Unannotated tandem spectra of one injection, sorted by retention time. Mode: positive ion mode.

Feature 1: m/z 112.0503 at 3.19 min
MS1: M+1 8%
95.0291 100
94.0412 63
68.0155 47
69.0462 47
52.0190 32
82.0481 32
42.0361 16
43.0305 16
54.0358 16
67.0271 16
82.0544 16
84.0638 16

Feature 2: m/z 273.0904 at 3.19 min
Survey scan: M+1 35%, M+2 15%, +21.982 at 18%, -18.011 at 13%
85.0341 100
96.9192 100
170.0953 100

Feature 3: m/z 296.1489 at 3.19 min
86.0974 100
132.1006 15
121.0600 5
137.0594 5
147.0465 5
149.0161 5
250.1494 5

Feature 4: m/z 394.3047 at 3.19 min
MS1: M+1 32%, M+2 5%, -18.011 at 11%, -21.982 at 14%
218.9754 100
303.2863 100
348.2928 100
81.0696 50
146.0310 50
156.0795 50
330.2843 50
335.0927 50

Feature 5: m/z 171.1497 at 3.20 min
56.0488 100
81.0442 100
111.0705 100
153.0779 100

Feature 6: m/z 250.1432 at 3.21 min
120.0770 100
85.0237 50
86.0947 50

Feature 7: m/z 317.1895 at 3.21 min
196.1611 100
80.9431 50
97.0118 50
139.1068 50

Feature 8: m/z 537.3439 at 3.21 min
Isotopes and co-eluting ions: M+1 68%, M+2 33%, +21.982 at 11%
184.0761 100
104.1057 30
282.0549 30
184.0914 15
281.0575 15
282.0620 15
342.0086 15
361.2746 15
519.3207 15

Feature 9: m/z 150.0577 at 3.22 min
61.0145 100

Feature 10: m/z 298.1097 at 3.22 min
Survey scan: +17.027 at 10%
166.0726 100
152.0555 88
136.0608 66
135.0285 29
120.0863 18
120.0770 12
75.0212 6
109.0552 6
149.0400 6

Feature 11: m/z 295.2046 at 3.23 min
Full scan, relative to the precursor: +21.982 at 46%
74.0967 100
140.0399 50
222.1139 25

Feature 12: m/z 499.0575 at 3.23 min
74.0931 100
96.9205 100
177.0429 100
322.7278 100

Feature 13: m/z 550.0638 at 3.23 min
338.0417 100
391.0385 100
71.0324 50
105.0902 50
177.0392 50
184.0610 50
184.0743 50
232.0382 50
283.0377 50
285.0508 50
336.0475 50
444.0735 50

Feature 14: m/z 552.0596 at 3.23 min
71.0384 100
88.0656 100
338.0469 100
391.0608 100
444.0587 100
446.0656 100
177.0392 67
285.0436 67
340.0418 67
391.0413 67
393.0474 67
446.0359 67
448.0444 67
495.0560 67
497.0434 67
497.0653 67
499.0411 67
73.0277 33

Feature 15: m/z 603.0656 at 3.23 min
95.0852 100
341.3153 100
81.0658 50
155.0034 50
165.1703 50
179.0398 50
247.2330 50
247.2463 50
265.2686 50
313.2634 50
338.0340 50

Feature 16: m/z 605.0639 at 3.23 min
71.0407 100
283.0519 100
289.2584 100
338.0340 100
338.0521 100
499.0568 100
603.5305 100

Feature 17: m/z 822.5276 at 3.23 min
637.5451 100
623.4982 43
637.4990 43
822.5394 43
637.5735 29
637.5842 29
184.0705 14
804.4279 14

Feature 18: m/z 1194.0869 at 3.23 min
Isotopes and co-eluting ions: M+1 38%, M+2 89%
872.1061 100
819.0690 67
821.0972 67
870.0615 67
873.1065 67
874.0742 67
817.0715 33
821.0650 33
823.0271 33
871.0648 33
872.0107 33
872.1351 33
873.0775 33
874.1116 33
874.5687 33
925.0366 33
928.1293 33

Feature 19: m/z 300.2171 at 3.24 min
85.0237 100
152.0556 50
166.0709 50

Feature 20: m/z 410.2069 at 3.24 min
263.1512 100
410.2109 100
84.0818 67
150.0574 67
263.1376 67
85.0808 33
263.1171 33

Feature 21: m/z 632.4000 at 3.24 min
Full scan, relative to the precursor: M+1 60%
200.0994 100
294.1400 100
268.2292 67
276.1252 67
277.1279 67
339.2545 67
356.2948 67
44.0485 33
89.0681 33
101.0672 33
231.1080 33
277.1092 33
294.1592 33
348.1510 33
356.3027 33
467.3347 33

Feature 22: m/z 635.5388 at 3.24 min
635.5349 100
307.2882 67
81.0671 33
97.1018 33
121.1033 33

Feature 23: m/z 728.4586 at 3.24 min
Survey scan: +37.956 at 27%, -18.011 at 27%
554.5580 100

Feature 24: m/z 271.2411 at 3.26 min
122.0252 100

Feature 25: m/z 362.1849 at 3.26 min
104.0513 100
146.0683 100
172.1043 100
172.1172 100
299.1159 100
80.0530 50
93.0653 50
95.0838 50
96.0895 50
100.0751 50
129.0513 50
130.0862 50
133.0941 50
136.1200 50
185.9590 50
255.1346 50

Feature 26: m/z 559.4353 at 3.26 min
559.4399 100
105.0629 50
341.2999 50

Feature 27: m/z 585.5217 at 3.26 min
585.5223 100
104.1115 67
184.0725 67
57.0665 33
127.1428 33
155.0017 33
225.2580 33
343.3252 33
361.2749 33
567.3046 33
567.3348 33

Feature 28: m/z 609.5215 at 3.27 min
609.5247 100
71.0870 50
85.1002 50
83.0874 25
99.1159 25
285.0414 25
288.0504 25

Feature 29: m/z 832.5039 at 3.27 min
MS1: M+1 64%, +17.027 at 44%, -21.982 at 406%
832.4959 100
647.5188 35
184.0687 18
207.9917 18
601.5300 18
647.5295 18
745.4638 18
786.5970 18

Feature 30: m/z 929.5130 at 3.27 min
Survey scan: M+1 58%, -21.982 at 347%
929.5128 100
652.5417 4
286.9829 2
652.5776 2
298.9871 1
300.9829 1
624.4742 1
626.5091 1
651.4689 1
651.5263 1
651.5693 1

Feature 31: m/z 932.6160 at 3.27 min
627.5436 100
655.5389 28
655.5786 21
929.5214 21
286.9948 14
625.5247 14
626.5372 14
929.4957 14
583.3244 7
625.4895 7
626.5513 7
627.5999 7
641.5219 7
652.5453 7
652.5597 7
653.5975 7
654.5247 7
654.5823 7

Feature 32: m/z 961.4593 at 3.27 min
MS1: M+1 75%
961.4691 100
947.4942 9
74.0967 3

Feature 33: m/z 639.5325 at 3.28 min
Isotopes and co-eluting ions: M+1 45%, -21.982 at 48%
627.5399 100
639.5229 32
341.3127 17
339.2882 9
353.2985 9
95.0838 4
203.1843 4
339.2701 4
83.0848 3
85.1041 3
133.1070 3
135.1135 3
145.1019 3
261.2513 3
279.2654 3
339.3063 3
340.2984 3
395.3016 3

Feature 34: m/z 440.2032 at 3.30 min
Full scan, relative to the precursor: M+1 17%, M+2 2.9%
184.0725 100
104.1044 9
86.0922 5
86.1000 5
44.0513 2
69.0661 2
99.0389 2
124.9986 2
286.0957 2
299.2424 2
299.2594 2
299.2837 2
396.3082 2
422.2373 2
422.2691 2

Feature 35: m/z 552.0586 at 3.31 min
179.0399 100
71.0396 75
184.0725 75
285.0438 75
105.0888 50
177.0467 50
283.0615 50
287.0282 50
338.0445 50
340.0601 50
391.0470 50
444.0706 50
446.0480 50
73.0349 25
141.0645 25
177.0280 25
181.0347 25
184.0878 25

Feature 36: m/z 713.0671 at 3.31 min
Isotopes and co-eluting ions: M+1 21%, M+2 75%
393.0447 100
338.0548 99
391.0554 95
340.0497 67
446.0361 57
340.0316 42
336.0425 22
444.0558 22
444.0825 22
342.0402 18
395.0336 18
448.0446 18
389.0516 13
392.0452 13
605.5209 13
605.5519 13
285.0414 9
287.0568 9

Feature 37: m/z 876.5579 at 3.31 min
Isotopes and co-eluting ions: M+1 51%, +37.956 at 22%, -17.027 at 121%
599.5122 100
577.5083 15
577.5286 15
616.5424 15
599.5466 15
616.5738 10
762.6040 10
313.2809 5
501.0429 5
554.0453 5
577.4745 5
615.5135 5
616.4971 5

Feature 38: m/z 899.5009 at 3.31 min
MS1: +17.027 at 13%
899.5081 100
639.5303 9
298.9847 7
639.4913 7
299.0042 5
639.4628 5
283.0189 2
300.9927 2
543.2265 2
603.5066 2
603.5273 2
639.5090 2

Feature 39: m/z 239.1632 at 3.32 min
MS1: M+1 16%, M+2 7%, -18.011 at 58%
45.0313 100
67.0489 100
77.0207 100
112.0769 100
120.0801 100
121.0769 100
166.0563 100

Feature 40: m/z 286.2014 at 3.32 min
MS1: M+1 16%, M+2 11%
85.0315 100

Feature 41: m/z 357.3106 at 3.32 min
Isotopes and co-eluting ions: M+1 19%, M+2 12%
84.0779 100
130.0813 25
147.1111 25

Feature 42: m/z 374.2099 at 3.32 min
196.1710 100
196.1828 67
254.1544 67
271.2061 67
374.2061 67
97.0990 33
131.0817 33
179.1487 33
211.1058 33
357.1731 33

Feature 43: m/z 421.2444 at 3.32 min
161.1300 100
84.0843 67
120.0801 67
129.1055 67
144.0963 67
177.0409 67
179.0434 67
308.2050 67
144.1098 33
155.0015 33
196.0706 33
234.0416 33
276.1694 33
285.0553 33
287.0303 33

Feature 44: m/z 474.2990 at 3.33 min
279.2371 100
296.2523 50
162.0177 25
261.2148 25
431.2064 25
456.2852 25

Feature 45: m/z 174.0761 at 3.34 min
174.0751 100
86.0935 44
159.0552 20
120.0586 13
130.0381 13
130.0718 13
157.0554 13
43.0526 7
44.0467 7
70.0588 7
93.0436 7
103.0261 7
120.0494 7
132.0473 7
147.0619 7

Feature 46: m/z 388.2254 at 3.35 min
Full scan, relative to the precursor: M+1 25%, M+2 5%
210.1923 100
268.1695 49
175.1521 21
251.1527 16
285.1956 16
285.2193 16
296.1679 16
354.1628 16
81.0684 11
129.0577 11
137.0413 11
162.0250 11
179.0530 11
267.1924 11
286.1908 11
371.1871 11
76.0165 5
86.0961 5

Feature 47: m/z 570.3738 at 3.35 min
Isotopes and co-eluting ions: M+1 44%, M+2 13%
184.0744 100
133.0844 9
177.1121 9
563.5022 9
104.1044 5
133.0957 5
371.2223 5
563.4521 5
563.4822 5

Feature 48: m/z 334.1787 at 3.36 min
98.0569 100
185.0728 100
203.0702 100
235.0706 100
280.2574 100
280.2762 100
316.2877 100

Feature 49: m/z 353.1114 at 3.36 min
174.0807 100
80.9520 50
97.0603 50
217.0623 50
262.0856 50
290.0477 50
336.0888 50

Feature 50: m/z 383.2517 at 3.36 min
84.0805 100
84.0882 50
96.9219 50

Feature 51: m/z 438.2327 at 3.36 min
156.0830 100
70.0623 50
89.0548 50
89.0628 50
112.0829 50
184.0648 50
284.2850 50
392.3179 50
420.3106 50
438.2326 50

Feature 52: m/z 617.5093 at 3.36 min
81.0684 100
95.0893 100
135.1103 100
279.2279 100
109.1008 50
121.1002 50
123.1204 50
133.1006 50
184.0668 50
265.2550 50
279.2561 50
339.3012 50
341.2946 50

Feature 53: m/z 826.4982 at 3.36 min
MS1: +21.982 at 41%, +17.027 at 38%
826.5060 100
223.9734 40
549.4737 40
549.5001 40
395.0475 20
617.5441 20
641.5468 20
641.5824 20

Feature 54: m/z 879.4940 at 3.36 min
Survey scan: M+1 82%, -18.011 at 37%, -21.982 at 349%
602.5058 100
556.0317 25
574.4965 25
575.4940 25
602.5369 25
602.5610 25
619.4907 25
694.5457 25

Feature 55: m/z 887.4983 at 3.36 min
627.5436 100
627.5718 100
887.4990 100
341.3025 20
879.5254 20

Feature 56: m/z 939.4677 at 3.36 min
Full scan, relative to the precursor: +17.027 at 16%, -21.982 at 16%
939.4702 100
644.5365 25
879.4962 25
921.4930 25

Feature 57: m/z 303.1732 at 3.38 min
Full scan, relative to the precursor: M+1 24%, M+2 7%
97.0118 100
240.1303 100
146.0615 67
240.1564 67
70.0611 33
91.0497 33
144.0779 33
145.1035 33
170.0567 33
182.1386 33
185.0900 33
188.0670 33
197.0913 33
223.1160 33
258.1465 33
285.1100 33
286.1336 33

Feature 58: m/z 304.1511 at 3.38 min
140.0864 100
189.0608 25
198.1561 25
259.1500 25

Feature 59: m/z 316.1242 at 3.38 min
255.1031 100
137.0363 50
201.0984 50
216.1068 50
258.0585 50

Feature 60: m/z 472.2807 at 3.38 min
232.0339 100
336.0449 100
338.0598 100

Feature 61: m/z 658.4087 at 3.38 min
89.0614 100
338.0598 50
459.2739 50

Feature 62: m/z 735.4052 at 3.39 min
550.4885 100
549.4702 11
184.0724 7
493.3846 7
549.4965 7
549.5261 7
185.0766 4
211.1345 4
238.2374 4
397.1252 4
453.1510 4
479.2448 4
548.7819 4
717.3572 4
717.3873 4

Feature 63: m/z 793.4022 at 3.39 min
184.0686 100
386.2791 100
550.4819 50

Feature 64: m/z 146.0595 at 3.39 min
91.0523 100

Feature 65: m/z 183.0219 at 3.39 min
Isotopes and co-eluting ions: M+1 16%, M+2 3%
98.9884 100
43.0156 50
71.0466 50
80.9683 50
98.9773 50
124.0388 50
153.9954 50

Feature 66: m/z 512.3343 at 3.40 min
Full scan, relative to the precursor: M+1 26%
104.1114 100
184.0684 85
494.3241 31
494.3022 21
86.0921 10
124.9984 10
510.7515 10

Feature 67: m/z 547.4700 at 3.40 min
81.0733 100
67.0512 50
95.0810 50
97.0657 50
123.1156 50
135.1117 50
149.1257 50
209.1929 50
237.2231 50
265.2454 50
512.3375 50
529.2498 50
545.7800 50

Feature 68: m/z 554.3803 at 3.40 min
104.1056 100
88.0655 37
340.0388 37
90.0587 25
179.0471 25
234.0436 25
285.0409 25
338.0542 25
499.0530 25
71.0335 12
107.0875 12
177.0333 12
177.0539 12
179.0302 12
181.0287 12
184.0741 12
342.0188 12
395.0441 12

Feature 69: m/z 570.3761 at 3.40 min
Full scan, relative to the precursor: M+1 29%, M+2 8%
184.0703 100
104.1085 8
371.2271 8
86.0947 4
89.0640 4

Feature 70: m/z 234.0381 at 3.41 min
101.0571 100
162.0838 100
58.9932 50
69.0449 50
84.0778 50
86.0099 50
88.0220 50
130.0764 50
131.0736 50
155.0732 50
161.0621 50

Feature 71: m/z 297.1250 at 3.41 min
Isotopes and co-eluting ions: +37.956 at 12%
56.0498 100
61.0134 100
88.0194 100
120.0800 100
281.0550 100

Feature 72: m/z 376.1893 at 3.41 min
70.0645 100
104.0526 100
86.0947 67
70.0739 33
229.1444 33
263.1213 33
358.1083 33

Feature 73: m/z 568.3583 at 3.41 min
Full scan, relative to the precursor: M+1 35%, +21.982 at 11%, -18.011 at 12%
184.0779 100
184.0665 40
262.8000 20

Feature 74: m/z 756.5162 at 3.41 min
208.0056 100
756.5070 100
184.0703 50

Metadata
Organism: Homo sapiens
MS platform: ABI Sciex 6600 TripleTOF
Material: Cultured cells
Genotype: wild type
Strain: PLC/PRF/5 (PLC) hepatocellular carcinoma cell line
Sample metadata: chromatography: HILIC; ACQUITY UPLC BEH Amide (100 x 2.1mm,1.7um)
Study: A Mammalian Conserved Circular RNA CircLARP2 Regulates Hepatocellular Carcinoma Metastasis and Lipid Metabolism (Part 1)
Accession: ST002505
